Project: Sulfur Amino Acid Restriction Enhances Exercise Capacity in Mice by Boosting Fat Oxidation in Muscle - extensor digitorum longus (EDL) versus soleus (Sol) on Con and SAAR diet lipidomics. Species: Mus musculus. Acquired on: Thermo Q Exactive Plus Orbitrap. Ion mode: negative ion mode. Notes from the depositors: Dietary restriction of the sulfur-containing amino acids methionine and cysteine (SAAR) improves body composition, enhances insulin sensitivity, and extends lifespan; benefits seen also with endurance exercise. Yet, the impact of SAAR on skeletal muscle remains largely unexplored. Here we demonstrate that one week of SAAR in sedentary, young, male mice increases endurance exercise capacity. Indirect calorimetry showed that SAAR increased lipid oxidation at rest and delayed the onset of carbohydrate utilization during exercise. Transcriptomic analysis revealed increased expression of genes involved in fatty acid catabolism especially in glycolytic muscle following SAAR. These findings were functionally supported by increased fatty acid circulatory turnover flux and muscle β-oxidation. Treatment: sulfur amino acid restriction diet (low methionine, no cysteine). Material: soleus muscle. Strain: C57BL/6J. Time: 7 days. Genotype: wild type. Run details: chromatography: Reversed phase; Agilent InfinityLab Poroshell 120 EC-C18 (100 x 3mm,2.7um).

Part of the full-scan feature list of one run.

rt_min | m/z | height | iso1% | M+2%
11.17 | 709.010 | 1.9e5 | - | -
11.17 | 465.009 | 1.8e5 | - | -
11.17 | 527.258 | 1.8e5 | - | -
11.17 | 554.386 | 1.7e5 | 55 | -
11.17 | 590.362 | 1.6e5 | - | -
11.17 | 667.490 | 1.6e5 | - | -
11.17 | 399.215 | 1.5e5 | - | -
11.17 | 285.273 | 1.3e5 | - | -
11.20 | 466.369 | 1.1e6 | 38 | -
11.20 | 511.274 | 2.8e5 | 42 | -
11.20 | 321.280 | 2.2e5 | - | -
11.20 | 529.365 | 2.0e5 | - | -
11.20 | 922.582 | 1.4e5 | - | -
11.20 | 547.473 | 1.4e5 | - | -
11.20 | 319.300 | 1.3e5 | - | -
11.22 | 355.265 | 3.6e5 | 28 | -
11.22 | 638.441 | 2.3e5 | 47 | -
11.22 | 399.252 | 2.3e5 | - | -
11.22 | 527.395 | 1.7e5 | - | -
11.24 | 794.498 | 4.8e5 | 52 | -
11.24 | 455.353 | 2.5e5 | 32 | -
11.24 | 615.443 | 1.9e5 | 63 | -
11.24 | 436.299 | 1.4e5 | - | -
11.27 | 310.275 | 3.2e5 | - | -
11.27 | 551.504 | 2.3e5 | 33 | -
11.27 | 818.535 | 1.9e5 | 39 | -
11.27 | 555.517 | 1.6e5 | - | -
11.29 | 655.422 | 4.8e5 | - | -
11.29 | 463.416 | 4.5e5 | 34 | -
11.29 | 418.296 | 4.2e5 | 30 | -
11.29 | 437.400 | 3.2e5 | 44 | -
11.29 | 605.406 | 2.3e5 | 49 | -
11.29 | 618.478 | 1.5e5 | - | -
11.29 | 536.387 | 1.3e5 | - | -
11.31 | 468.089 | 4.7e5 | 19 | 70
11.31 | 219.845 | 2.7e5 | - | -
11.31 | 223.029 | 2.0e5 | - | -
11.31 | 776.487 | 1.6e5 | 66 | -
11.31 | 496.973 | 1.5e5 | - | -
11.31 | 453.337 | 1.2e5 | - | -
11.34 | 501.408 | 5.1e5 | 35 | 25
11.34 | 528.427 | 3.6e5 | 36 | -
11.34 | 598.469 | 2.1e5 | - | -
11.34 | 804.517 | 1.5e5 | - | -
11.34 | 558.438 | 1.5e5 | - | -
11.34 | 453.395 | 1.4e5 | - | -
11.36 | 547.435 | 1.7e5 | - | -
11.36 | 418.332 | 1.5e5 | - | -
11.38 | 425.364 | 1.6e5 | - | -
11.41 | 865.503 | 9.1e5 | 58 | -
11.41 | 535.473 | 7.7e5 | 39 | -
11.41 | 323.296 | 7.5e5 | 23 | -
11.41 | 817.503 | 7.0e5 | 41 | 15
11.41 | 255.822 | 6.0e5 | - | -
11.41 | 389.270 | 4.7e5 | 26 | -
11.41 | 820.514 | 4.1e5 | 48 | -
11.41 | 769.503 | 3.1e5 | 55 | -
11.41 | 850.581 | 2.6e5 | 45 | -
11.41 | 841.504 | 1.4e5 | 52 | -
11.41 | 831.558 | 1.3e5 | - | -
11.43 | 626.272 | 7.8e5 | 32 | -
11.43 | 656.425 | 2.5e5 | - | -
11.43 | 509.421 | 1.4e5 | - | -
11.45 | 355.286 | 8.2e5 | 27 | -
11.45 | 481.463 | 2.8e5 | 32 | -
11.45 | 327.207 | 1.4e5 | - | -
11.45 | 386.270 | 1.4e5 | - | -
11.45 | 779.592 | 1.3e5 | - | -
11.48 | 539.505 | 6.3e5 | 39 | -
11.48 | 969.861 | 4.8e5 | 70 | 19
11.48 | 433.255 | 3.6e5 | 25 | -
11.48 | 908.602 | 3.6e5 | 51 | -
11.48 | 561.487 | 2.8e5 | 37 | -
11.48 | 430.090 | 2.4e5 | - | -
11.48 | 432.087 | 2.3e5 | - | -
11.48 | 463.012 | 1.9e5 | - | -
11.50 | 257.819 | 5.8e5 | - | -
11.50 | 593.515 | 2.9e5 | 40 | -
11.50 | 259.816 | 2.2e5 | - | -
11.50 | 607.422 | 1.9e5 | 42 | -
11.50 | 782.498 | 1.3e5 | 53 | -
11.52 | 269.392 | 6.0e5 | 28 | -
11.52 | 466.073 | 4.3e5 | 34 | 65
11.52 | 957.591 | 1.5e5 | - | -
11.52 | 498.970 | 1.4e5 | - | -
11.52 | 626.501 | 1.3e5 | - | -
11.55 | 525.250 | 2.6e5 | - | -
11.55 | 333.280 | 1.6e5 | - | -
11.57 | 369.301 | 8.0e5 | 22 | -
11.57 | 343.264 | 2.1e5 | 26 | -
11.57 | 931.594 | 1.9e5 | 65 | -
11.57 | 403.264 | 1.7e5 | - | -
11.57 | 296.260 | 1.5e5 | - | -
11.59 | 509.458 | 3.9e5 | 41 | -
11.59 | 319.264 | 2.3e5 | 22 | -
11.59 | 867.519 | 1.6e5 | 45 | -
11.62 | 479.447 | 1.2e6 | 35 | -
11.62 | 778.504 | 3.5e5 | 53 | -
11.62 | 425.307 | 1.7e5 | - | -
11.62 | 383.354 | 1.4e5 | - | -
11.64 | 623.526 | 3.5e5 | 44 | -
11.64 | 339.302 | 1.6e5 | - | -
11.64 | 406.278 | 1.6e5 | - | -
11.64 | 745.504 | 1.5e5 | 56 | -
11.64 | 471.333 | 1.5e5 | - | -
11.66 | 409.369 | 3.5e5 | 33 | -
11.66 | 411.385 | 1.6e5 | 34 | -
11.69 | 859.588 | 1.1e6 | 67 | -
11.69 | 806.534 | 6.0e5 | 48 | 15
11.69 | 565.521 | 3.4e5 | 43 | -
11.69 | 628.517 | 1.5e5 | 36 | -
11.69 | 813.598 | 1.5e5 | 59 | -
11.69 | 706.280 | 1.2e5 | - | -
11.71 | 734.311 | 6.1e5 | 32 | -
11.71 | 337.312 | 4.3e5 | 27 | -
11.71 | 595.531 | 3.4e5 | 46 | -
11.71 | 523.401 | 1.7e5 | - | -
11.74 | 876.598 | 6.0e5 | 52 | -
11.74 | 357.280 | 1.3e5 | - | -
11.74 | 747.612 | 1.3e5 | - | -
11.78 | 553.447 | 1.3e5 | - | -
11.78 | 903.549 | 1.3e5 | 53 | -
11.83 | 896.567 | 4.3e5 | 59 | -
11.83 | 298.283 | 2.1e5 | - | -
11.83 | 804.518 | 1.6e5 | 52 | -
11.85 | 915.548 | 8.5e5 | 58 | 19
11.85 | 918.521 | 2.1e5 | 62 | -
11.85 | 891.504 | 1.7e5 | 53 | 39
11.88 | 518.243 | 8.2e5 | 33 | -
11.88 | 385.169 | 5.2e5 | 25 | 12
11.88 | 474.286 | 2.5e5 | - | -
11.88 | 537.251 | 2.3e5 | 45 | -
11.88 | 347.296 | 1.3e5 | - | -
11.90 | 771.519 | 8.5e5 | 46 | 14
11.90 | 439.215 | 4.1e5 | 35 | -
11.90 | 911.503 | 2.5e5 | 71 | 43
11.92 | 819.518 | 9.8e5 | 57 | 19
11.92 | 417.321 | 2.6e5 | - | -
11.92 | 908.603 | 2.2e5 | 62 | -
11.92 | 407.314 | 1.7e5 | - | -
11.92 | 439.379 | 1.7e5 | - | -
11.92 | 372.327 | 1.3e5 | - | -
11.95 | 469.101 | 1.5e5 | - | -
11.97 | 513.343 | 6.8e5 | 33 | -
11.97 | 734.310 | 6.5e5 | 36 | -
11.97 | 463.379 | 3.3e5 | - | -
11.97 | 719.488 | 3.0e5 | 36 | -
11.99 | 739.519 | 1.1e6 | 57 | 26
11.99 | 750.306 | 4.4e5 | - | -
11.99 | 467.104 | 3.2e5 | - | -
11.99 | 699.602 | 2.8e5 | - | -
12.02 | 762.634 | 5.5e5 | - | -
12.02 | 881.516 | 4.8e5 | - | -
12.02 | 470.183 | 4.6e5 | - | -
12.02 | 959.561 | 3.2e5 | - | -
12.02 | 694.398 | 2.7e5 | - | -
12.02 | 201.113 | 1.9e5 | - | -
12.02 | 679.588 | 1.7e5 | - | -
12.04 | 493.463 | 1.1e6 | 26 | -
12.04 | 828.518 | 1.0e6 | - | -
12.04 | 473.282 | 9.5e5 | - | -
12.04 | 567.971 | 9.5e5 | 27 | -
12.04 | 220.147 | 9.1e5 | - | -
12.04 | 814.502 | 8.4e5 | 34 | -
12.04 | 977.773 | 8.0e5 | 72 | -
12.04 | 321.210 | 7.6e5 | - | -
12.04 | 349.273 | 7.5e5 | - | -
12.04 | 286.282 | 6.4e5 | - | -
12.04 | 567.112 | 5.7e5 | - | -
12.04 | 813.538 | 2.6e5 | 81 | -
12.04 | 835.527 | 2.6e5 | - | -
12.04 | 402.337 | 2.6e5 | - | -
12.04 | 443.352 | 2.5e5 | - | -
12.04 | 231.087 | 2.3e5 | - | -
12.06 | 282.809 | 1.1e6 | - | -
12.06 | 739.405 | 1.1e6 | 31 | -
12.06 | 221.889 | 1.0e6 | - | -
12.06 | 613.539 | 9.6e5 | 26 | -
12.06 | 250.054 | 9.1e5 | - | -
12.06 | 388.272 | 8.6e5 | - | -
12.06 | 381.242 | 8.1e5 | - | -
12.06 | 565.520 | 8.1e5 | - | -
12.06 | 460.145 | 7.6e5 | - | -
12.06 | 567.095 | 7.2e5 | - | -
12.06 | 279.163 | 7.0e5 | - | -
12.06 | 236.105 | 6.5e5 | - | -
12.06 | 397.226 | 6.5e5 | - | -
12.06 | 221.155 | 6.5e5 | - | -
12.06 | 337.205 | 6.4e5 | - | -
12.06 | 653.534 | 6.3e5 | - | -
12.06 | 395.244 | 6.3e5 | - | -
12.06 | 309.102 | 5.6e5 | - | -
12.06 | 455.353 | 3.7e5 | - | -
12.06 | 269.212 | 3.5e5 | - | -
12.06 | 609.546 | 3.3e5 | - | -
12.06 | 381.229 | 3.2e5 | - | -
12.06 | 417.211 | 2.7e5 | - | -
12.06 | 931.592 | 2.7e5 | - | -
12.06 | 397.369 | 2.6e5 | - | -
12.06 | 523.473 | 2.6e5 | - | -
